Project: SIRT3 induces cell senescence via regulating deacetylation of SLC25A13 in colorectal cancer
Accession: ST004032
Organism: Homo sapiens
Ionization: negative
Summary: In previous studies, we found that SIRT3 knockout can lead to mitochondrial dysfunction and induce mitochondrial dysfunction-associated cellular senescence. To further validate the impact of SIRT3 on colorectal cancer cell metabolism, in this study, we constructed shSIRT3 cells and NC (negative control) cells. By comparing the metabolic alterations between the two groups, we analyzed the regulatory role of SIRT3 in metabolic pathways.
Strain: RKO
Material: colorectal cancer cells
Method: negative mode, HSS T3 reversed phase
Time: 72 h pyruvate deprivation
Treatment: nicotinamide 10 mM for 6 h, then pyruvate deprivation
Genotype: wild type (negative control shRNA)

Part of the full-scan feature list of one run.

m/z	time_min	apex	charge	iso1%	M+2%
412.7166	0.84	1.3e6	-	-	-
484.6716	0.84	1.2e6	-	-	-
526.6354	0.84	1.2e6	-	-	-
414.7335	0.84	1.0e6	-	-	-
398.7392	0.84	1.0e6	-	-	-
628.5756	0.84	8.8e5	-	-	-
424.7170	0.84	6.3e5	-	-	-
342.7320	0.85	2.1e6	-	-	-
450.7078	0.85	2.1e6	-	-	-
564.5828	0.85	2.1e6	-	-	-
578.5596	0.85	2.1e6	-	-	-
408.7430	0.85	2.0e6	-	-	-
382.7196	0.85	2.0e6	-	-	-
574.5659	0.85	1.9e6	-	-	-
226.8149	0.85	1.8e6	-	-	-
288.7679	0.85	1.7e6	-	-	-
518.6043	0.85	1.7e6	-	-	-
458.6491	0.85	1.7e6	-	-	-
526.6569	0.85	1.7e6	-	-	-
344.7292	0.85	1.6e6	-	-	-
520.6013	0.85	1.5e6	-	-	-
460.6462	0.85	1.5e6	-	-	-
508.6675	0.85	1.4e6	-	-	-
440.6779	0.85	1.4e6	-	-	-
586.6124	0.85	1.4e6	-	-	-
224.8178	0.85	1.3e6	-	-	-
274.7910	0.85	1.2e6	-	-	-
228.8120	0.85	1.2e6	-	-	-
812.3898	0.85	1.2e6	-	-	-
340.7350	0.85	1.1e6	-	-	-
486.6690	0.85	1.1e6	-	-	-
530.6508	0.85	1.1e6	-	-	-
544.6259	0.85	1.1e6	-	-	-
530.6985	0.85	1.0e6	-	-	-
542.6301	0.85	1.0e6	-	-	-
168.8559	0.85	9.9e5	-	-	-
189.0031	0.85	9.3e5	-	-	-
602.5859	0.85	9.2e5	-	-	-
644.5716	0.85	9.1e5	-	-	-
166.8588	0.85	8.2e5	-	-	-
524.6599	0.85	7.2e5	-	-	-
110.8970	0.86	2.1e6	-	-	-
400.6904	0.86	2.0e6	-	-	-
504.6754	0.86	2.0e6	-	-	-
506.6726	0.86	2.0e6	-	-	-
516.6074	0.86	1.9e6	-	-	-
404.7320	0.86	1.9e6	-	-	-
127.0494	0.86	1.9e6	-	-	-
260.9779	0.86	1.8e6	-	-	-
446.7170	0.86	1.7e6	-	-	-
197.9688	0.86	1.7e6	-	-	-
346.7737	0.86	1.6e6	-	-	-
402.6874	0.86	1.6e6	-	-	-
178.0050	0.86	1.6e6	-	-	-
344.7764	0.86	1.5e6	-	-	-
181.9643	0.86	1.5e6	-	-	-
255.0741	0.86	1.4e6	-	-	-
448.7144	0.86	1.3e6	-	-	-
406.7290	0.86	1.3e6	-	-	-
584.6155	0.86	1.2e6	-	-	-
205.0159	0.86	1.2e6	-	-	-
402.7349	0.86	1.2e6	-	-	-
211.9692	0.86	1.1e6	-	-	-
348.7709	0.86	1.0e6	-	-	-
131.0807	0.86	9.5e5	-	-	-
269.9283	0.86	9.3e5	-	-	-
452.7553	0.86	8.1e5	-	-	-
508.7166	0.86	7.3e5	-	-	-
274.0033	0.86	5.7e5	-	-	-
156.8760	0.86	5.5e5	-	-	-
183.9613	0.86	5.4e5	-	-	-
272.0060	0.88	1.6e6	-	-	-
448.7611	0.88	1.4e6	-	-	-
183.0338	0.88	1.3e6	-	-	-
262.9750	0.88	1.2e6	-	-	-
191.9845	0.88	9.0e5	-	-	-
233.9669	0.88	7.9e5	-	-	-
261.1079	0.88	5.5e5	-	-	-
329.9645	0.88	5.3e5	-	-	-
299.9176	0.89	2.0e6	-	-	-
383.9174	0.89	2.0e6	-	-	-
463.8575	0.89	2.0e6	-	-	-
461.8608	0.89	1.9e6	-	-	-
523.8603	0.89	1.8e6	-	-	-
251.9878	0.89	1.7e6	-	-	-
350.0295	0.89	1.7e6	-	-	-
168.0413	0.89	1.6e6	-	-	-
301.0640	0.89	1.6e6	-	-	-
412.0294	0.89	1.5e6	-	-	-
303.9593	0.89	1.3e6	-	-	-
206.0654	0.89	1.2e6	-	-	-
409.9846	0.89	1.1e6	-	-	-
352.0265	0.89	1.1e6	-	-	-
469.9879	0.89	1.1e6	-	-	-
259.9695	0.89	1.0e6	-	-	-
303.0005	0.89	9.6e5	-	-	-
265.0194	0.89	9.3e5	-	-	-
334.0061	0.89	9.2e5	-	-	-
267.0710	0.89	8.7e5	-	-	-
238.0085	0.89	6.1e5	-	-	-
